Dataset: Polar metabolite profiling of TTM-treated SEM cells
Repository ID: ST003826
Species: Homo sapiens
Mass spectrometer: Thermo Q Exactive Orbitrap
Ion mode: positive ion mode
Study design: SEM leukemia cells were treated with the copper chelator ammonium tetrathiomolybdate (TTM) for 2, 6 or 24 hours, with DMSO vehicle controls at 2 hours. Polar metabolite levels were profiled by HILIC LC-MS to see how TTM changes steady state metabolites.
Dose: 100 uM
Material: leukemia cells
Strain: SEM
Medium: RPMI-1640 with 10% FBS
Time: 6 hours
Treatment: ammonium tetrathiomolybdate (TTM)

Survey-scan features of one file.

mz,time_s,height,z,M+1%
533.985,453,1.7e5,-,-
116.067,454,4.7e5,-,-
308.157,454,3.2e5,-,-
185.165,454,2.1e5,-,-
354.140,454,1.9e5,-,-
475.157,454,1.8e5,-,-
240.051,454,1.8e5,-,-
193.061,454,1.6e5,-,-
408.151,454,1.6e5,-,-
157.033,454,1.6e5,-,-
422.130,454,1.4e5,-,-
211.108,455,6.6e5,-,-
236.015,455,6.1e5,-,-
136.113,455,4.8e5,-,-
160.134,455,4.0e5,-,-
164.067,455,1.8e5,-,-
164.056,455,1.6e5,-,-
312.093,455,1.6e5,-,-
242.103,455,1.4e5,-,-
230.028,456,6.3e5,-,-
194.085,456,3.6e5,-,-
203.075,456,1.7e5,-,-
150.128,457,4.8e5,-,-
270.061,457,1.6e5,-,-
296.087,457,1.4e5,-,-
240.087,458,4.2e5,-,-
318.082,458,4.2e5,-,-
158.082,458,3.3e5,-,-
165.066,458,2.9e5,-,-
271.152,458,2.7e5,-,-
304.115,458,2.2e5,-,-
205.083,458,2.1e5,-,-
116.144,458,1.8e5,-,-
378.141,458,1.8e5,-,-
114.111,458,1.8e5,-,-
259.141,458,1.7e5,-,-
112.040,460,9.1e5,-,-
176.129,460,6.1e5,-,-
144.102,460,6.0e5,-,-
177.087,460,3.9e5,-,-
